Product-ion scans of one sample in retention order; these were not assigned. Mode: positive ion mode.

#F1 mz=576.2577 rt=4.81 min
m=576.2543;h=2 m=324.0855;h=7 m=308.0905;h=3 m=306.0747;h=38 m=288.0645;h=12 m=231.0431;h=6 m=195.0435;h=11 m=179.0478;h=2 m=178.0173;h=4 m=177.0326;h=100 m=151.1116;h=6 m=149.0378;h=6 m=145.0605;h=4 m=139.1117;h=4 m=130.0495;h=10 m=121.1008;h=2 m=113.0598;h=3 m=93.0699;h=2 m=83.0497;h=4 m=76.0398;h=4

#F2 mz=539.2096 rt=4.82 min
m=539.2076;h=100 m=521.1995;h=3 m=495.2186;h=31 m=477.1979;h=2 m=453.2081;h=4 m=433.7573;h=2 m=413.1405;h=20 m=385.1099;h=31 m=369.1520;h=3 m=341.1202;h=4 m=291.1559;h=5 m=289.0517;h=23 m=287.0350;h=3 m=275.1619;h=2 m=273.1449;h=8 m=271.0436;h=3 m=245.0626;h=5 m=220.7946;h=2 m=177.0880;h=6 m=147.0437;h=4 m=137.0589;h=6 m=102.9509;h=2

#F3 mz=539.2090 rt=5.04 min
m=539.2079;h=55 m=495.2183;h=7 m=425.1411;h=43 m=381.1510;h=8 m=289.0524;h=100 m=273.1456;h=62 m=245.0635;h=6 m=159.0781;h=8 m=137.0575;h=3 m=83.0498;h=3

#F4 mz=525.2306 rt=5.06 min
m=525.2284;h=100 m=507.2188;h=15 m=493.1793;h=2 m=481.2406;h=23 m=463.2343;h=5 m=439.2290;h=3 m=415.1481;h=3 m=413.1429;h=6 m=347.2549;h=39 m=345.2388;h=12 m=291.0571;h=2 m=290.0562;h=2 m=289.0524;h=72 m=287.0370;h=8 m=277.1765;h=3 m=261.1827;h=2 m=259.1664;h=9 m=245.0629;h=8 m=203.0521;h=3 m=201.0372;h=2 m=177.0886;h=3 m=166.0861;h=2

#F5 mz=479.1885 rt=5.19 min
m=479.1870;h=100 m=443.3177;h=8 m=435.1984;h=39 m=435.1401;h=2 m=417.1855;h=3 m=393.1869;h=8 m=375.1776;h=3 m=317.0639;h=4 m=303.0488;h=5 m=299.1992;h=4 m=289.0524;h=5 m=271.0408;h=6 m=245.0619;h=4 m=231.1361;h=16 m=213.1270;h=4 m=189.0905;h=2 m=175.0750;h=3 m=173.0955;h=3 m=165.0895;h=2 m=127.0384;h=2 m=109.0277;h=2 m=85.0289;h=3

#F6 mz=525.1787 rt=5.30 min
m=507.2194;h=30 m=481.2403;h=46 m=463.2296;h=8 m=439.2297;h=5 m=421.2201;h=2 m=413.1435;h=2 m=289.0526;h=100 m=287.0368;h=13 m=277.1759;h=7 m=277.1251;h=12 m=261.1813;h=3 m=259.1666;h=6 m=245.0630;h=7 m=243.0465;h=2 m=229.1217;h=4 m=221.0624;h=6 m=187.0747;h=3 m=183.0472;h=3 m=127.0388;h=4 m=85.0289;h=3

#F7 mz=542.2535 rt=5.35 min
m=467.2216;h=7 m=449.2086;h=4 m=413.2099;h=3 m=395.1993;h=100 m=377.1890;h=44 m=341.1148;h=3 m=310.1831;h=16 m=294.1754;h=5 m=293.1527;h=4 m=292.1729;h=5 m=275.1457;h=7 m=274.1620;h=3 m=269.0950;h=28 m=257.0950;h=3 m=249.1302;h=8 m=217.1581;h=3 m=199.1480;h=4 m=184.0787;h=4 m=167.0524;h=2 m=145.0607;h=3 m=130.0499;h=2 m=109.1016;h=5

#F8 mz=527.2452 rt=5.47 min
m=527.2437;h=100 m=509.2349;h=19 m=483.2546;h=36 m=465.2456;h=6 m=441.2450;h=6 m=423.2353;h=2 m=291.0572;h=1 m=290.0551;h=1 m=289.0530;h=7 m=288.0399;h=1 m=287.0370;h=1 m=279.1922;h=7 m=261.1818;h=3 m=245.0630;h=5

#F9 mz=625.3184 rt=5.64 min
m=625.3199;h=100 m=593.1956;h=21 m=575.1854;h=4 m=563.3141;h=4 m=552.1940;h=5 m=489.1843;h=26 m=488.1826;h=4 m=473.2014;h=8 m=471.1839;h=6 m=461.1884;h=11 m=412.1210;h=8 m=354.1162;h=9 m=353.1146;h=6 m=342.1169;h=7 m=341.1130;h=7 m=326.1194;h=4 m=253.0902;h=10 m=252.0861;h=19 m=204.0655;h=6 m=149.0791;h=7 m=148.0755;h=18 m=136.0757;h=8

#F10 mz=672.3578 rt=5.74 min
m=672.3568;h=12 m=628.3698;h=7 m=504.2432;h=5 m=460.2142;h=3 m=424.3048;h=43 m=406.2939;h=2 m=363.2522;h=2 m=256.1902;h=100 m=238.1798;h=8 m=212.1641;h=58 m=169.1219;h=3 m=127.0388;h=3 m=86.0604;h=4

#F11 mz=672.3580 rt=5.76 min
m=672.3569;h=18 m=642.0085;h=3 m=628.3649;h=5 m=504.2434;h=6 m=424.3050;h=45 m=406.2938;h=4 m=363.2529;h=4 m=289.2398;h=3 m=256.1903;h=100 m=238.1797;h=13 m=212.1644;h=63 m=169.1208;h=3 m=127.0390;h=6 m=86.0605;h=4 m=54.9138;h=2

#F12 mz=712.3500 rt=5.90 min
m=712.3507;h=42 m=668.3625;h=13 m=554.2913;h=3 m=483.1847;h=5 m=464.2978;h=100 m=446.2885;h=4 m=379.2469;h=3 m=350.2290;h=16 m=265.1775;h=3 m=252.1566;h=17

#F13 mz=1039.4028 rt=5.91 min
m=675.2162;h=21 m=633.2059;h=24 m=591.1969;h=5 m=539.1784;h=3 m=417.1066;h=22 m=401.0745;h=9 m=399.0956;h=8 m=398.1122;h=4 m=389.1098;h=3 m=375.0956;h=99 m=357.0849;h=83 m=356.0979;h=3 m=333.0853;h=100 m=331.0450;h=2 m=315.0744;h=55 m=285.0276;h=2 m=261.0269;h=2 m=255.0539;h=6 m=231.0544;h=3 m=213.0430;h=10 m=195.0326;h=4

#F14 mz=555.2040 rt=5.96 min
m=555.2023;h=80 m=511.2145;h=9 m=343.0484;h=6 m=331.0489;h=3 m=307.1511;h=98 m=283.0278;h=4 m=271.0420;h=16 m=260.9695;h=13 m=234.1610;h=3 m=200.9476;h=4 m=189.0878;h=12 m=174.9688;h=7 m=141.0520;h=100

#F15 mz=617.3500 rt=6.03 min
m=617.3482;h=100 m=599.3361;h=6 m=574.9373;h=3 m=573.3567;h=44 m=531.3467;h=6 m=412.4701;h=4 m=394.7914;h=3 m=369.2967;h=11 m=124.0977;h=3 m=115.0075;h=3 m=108.9559;h=3 m=72.9596;h=3 m=55.0798;h=2

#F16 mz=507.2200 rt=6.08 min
m=507.2175;h=100 m=489.2100;h=8 m=463.2299;h=49 m=463.1687;h=2 m=445.2150;h=3 m=421.2184;h=8 m=413.1399;h=7 m=409.9656;h=1 m=351.1061;h=2 m=289.0527;h=24 m=287.0365;h=3 m=259.1664;h=4 m=245.0627;h=2 m=95.9496;h=1 m=50.9534;h=1

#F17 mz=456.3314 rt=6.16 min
m=456.3277;h=33 m=424.3054;h=36 m=406.2947;h=68 m=393.2645;h=4 m=335.2206;h=80 m=333.2402;h=11 m=319.2276;h=6 m=301.2159;h=13 m=296.2964;h=3 m=283.2067;h=8 m=275.2000;h=100 m=257.1894;h=77 m=239.1794;h=10 m=229.1956;h=17 m=215.1419;h=4 m=203.1789;h=8 m=181.1223;h=3 m=159.1167;h=4 m=121.1014;h=4 m=99.8804;h=4 m=95.0861;h=8 m=68.0804;h=3

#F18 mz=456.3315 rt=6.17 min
m=456.3286;h=29 m=438.3206;h=5 m=424.3048;h=33 m=424.1173;h=4 m=406.2947;h=55 m=346.2729;h=4 m=335.2209;h=59 m=333.8827;h=4 m=333.2408;h=9 m=328.7219;h=4 m=319.2270;h=7 m=301.2155;h=14 m=283.2052;h=5 m=275.2000;h=100 m=275.1706;h=7 m=264.7577;h=4 m=257.1897;h=82 m=247.2080;h=4 m=239.1791;h=13 m=229.1948;h=14 m=203.1796;h=11 m=113.0598;h=4

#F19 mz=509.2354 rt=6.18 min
m=509.2341;h=100 m=491.2235;h=11 m=465.2451;h=38 m=458.0842;h=1 m=447.2349;h=4 m=423.2326;h=6 m=405.2232;h=2 m=299.1097;h=3 m=289.0527;h=19 m=287.0374;h=2 m=271.0424;h=1 m=261.1809;h=3 m=245.0635;h=6 m=167.0302;h=1 m=163.0380;h=1 m=154.8401;h=1 m=86.0968;h=4

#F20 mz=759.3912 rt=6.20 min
m=759.3914;h=100 m=746.5428;h=3 m=715.3963;h=11 m=511.3413;h=16 m=493.3291;h=3 m=458.3331;h=3 m=440.3260;h=3 m=377.1328;h=2 m=334.7505;h=3 m=317.1069;h=2 m=271.0424;h=14 m=227.0535;h=3 m=184.0730;h=8 m=155.0338;h=2 m=124.8635;h=2 m=82.9457;h=2

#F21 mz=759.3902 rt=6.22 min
m=759.3910;h=100 m=715.3976;h=10 m=674.0121;h=4 m=595.8684;h=3 m=546.6741;h=3 m=511.3394;h=15 m=475.3428;h=3 m=467.0660;h=3 m=458.3331;h=6 m=353.3830;h=3 m=289.0522;h=5 m=288.9923;h=2 m=271.0420;h=16 m=227.0525;h=3 m=184.0734;h=12 m=139.0802;h=3

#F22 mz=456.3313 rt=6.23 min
m=456.3331;h=30 m=438.3219;h=7 m=424.3041;h=37 m=406.2943;h=54 m=335.2212;h=60 m=333.2409;h=6 m=319.2264;h=9 m=301.2158;h=14 m=275.2002;h=100 m=257.1893;h=73 m=252.0963;h=5 m=239.1787;h=6 m=229.1949;h=12 m=207.8497;h=4 m=203.1787;h=7 m=173.1321;h=10 m=136.0460;h=3 m=95.0860;h=8 m=86.9292;h=3 m=80.8921;h=3

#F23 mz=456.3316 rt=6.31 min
m=456.3318;h=24 m=438.3203;h=4 m=424.3053;h=39 m=406.2947;h=60 m=393.2626;h=4 m=389.8170;h=3 m=374.2126;h=4 m=362.2680;h=4 m=335.2208;h=67 m=333.2420;h=12 m=319.2273;h=7 m=301.2164;h=16 m=283.2061;h=6 m=275.2002;h=100 m=257.1896;h=90 m=239.1793;h=11 m=229.1951;h=11 m=203.1798;h=10 m=179.1055;h=3 m=121.1015;h=4 m=95.0860;h=5

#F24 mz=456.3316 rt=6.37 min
m=456.3279;h=33 m=450.9868;h=4 m=424.3054;h=46 m=406.2948;h=67 m=367.1903;h=4 m=335.2207;h=82 m=333.2402;h=11 m=319.2275;h=6 m=315.6797;h=4 m=301.2161;h=16 m=275.2004;h=100 m=257.1896;h=94 m=239.1786;h=14 m=229.1953;h=14 m=205.1216;h=5 m=203.1789;h=10 m=201.0464;h=4 m=191.1050;h=5 m=153.0923;h=4 m=109.1012;h=5 m=95.9494;h=4 m=95.0857;h=9

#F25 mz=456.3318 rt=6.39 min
m=456.3326;h=36 m=438.3235;h=5 m=424.3048;h=52 m=406.2946;h=64 m=335.2206;h=82 m=334.8573;h=6 m=334.8209;h=11 m=334.7841;h=6 m=333.2409;h=16 m=330.8852;h=4 m=319.2250;h=5 m=312.2860;h=5 m=301.2164;h=20 m=283.2052;h=5 m=275.2000;h=94 m=257.1897;h=100 m=239.1794;h=13 m=229.1946;h=19 m=203.1790;h=9 m=181.0851;h=4 m=95.0861;h=6 m=82.9504;h=6

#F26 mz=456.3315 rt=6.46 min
m=456.3381;h=30 m=438.3372;h=6 m=424.3047;h=35 m=406.2947;h=48 m=368.9070;h=6 m=335.2205;h=61 m=334.8363;h=11 m=334.7986;h=11 m=333.2430;h=7 m=319.0261;h=12 m=301.2147;h=11 m=301.0167;h=13 m=283.2034;h=7 m=275.2001;h=100 m=257.1894;h=71 m=239.1785;h=9 m=229.1962;h=8 m=206.1614;h=10 m=205.1586;h=11 m=204.1819;h=7 m=203.1795;h=19 m=133.1014;h=6

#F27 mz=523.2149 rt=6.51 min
m=523.2144;h=100 m=505.3488;h=4 m=479.2244;h=16 m=419.2029;h=6 m=393.3241;h=2 m=289.0522;h=15 m=283.2919;h=2 m=275.1605;h=7 m=257.1501;h=10 m=203.0539;h=2 m=185.0769;h=6 m=184.0730;h=26 m=127.0007;h=2 m=105.1105;h=6 m=104.1073;h=20 m=74.9861;h=2 m=67.9204;h=2 m=63.8915;h=2 m=52.9869;h=2

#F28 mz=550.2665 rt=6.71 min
m=550.2643;h=100 m=516.5925;h=4 m=492.2229;h=53 m=474.2123;h=29 m=462.2135;h=7 m=436.1979;h=9 m=373.1275;h=4 m=342.1560;h=12 m=334.8547;h=9 m=334.8138;h=8 m=322.3376;h=4 m=241.2269;h=4 m=206.1916;h=3 m=191.1061;h=6 m=184.0733;h=19 m=152.0561;h=28 m=104.1074;h=13 m=100.8849;h=3 m=50.9431;h=3

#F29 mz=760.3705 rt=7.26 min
m=760.3707;h=44 m=758.2038;h=7 m=670.3867;h=10 m=638.3569;h=7 m=575.5037;h=18 m=571.4701;h=8 m=531.5405;h=6 m=389.7751;h=7 m=334.8890;h=17 m=334.8514;h=14 m=185.0767;h=14 m=184.0733;h=100 m=136.0614;h=6 m=82.9492;h=5 m=55.0436;h=4

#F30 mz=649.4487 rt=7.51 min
m=589.4232;h=2 m=369.2243;h=5 m=299.1833;h=9 m=283.1503;h=4 m=269.1716;h=9 m=253.1403;h=63 m=251.1259;h=2 m=223.1299;h=100 m=207.0987;h=46 m=193.1195;h=36 m=177.0881;h=88 m=131.1067;h=4 m=83.0498;h=2 m=59.0499;h=4

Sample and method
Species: Thymus praecox
Mass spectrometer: Orbitrap Fusion
Run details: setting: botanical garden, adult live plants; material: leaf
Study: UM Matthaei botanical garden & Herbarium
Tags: Plant peptides
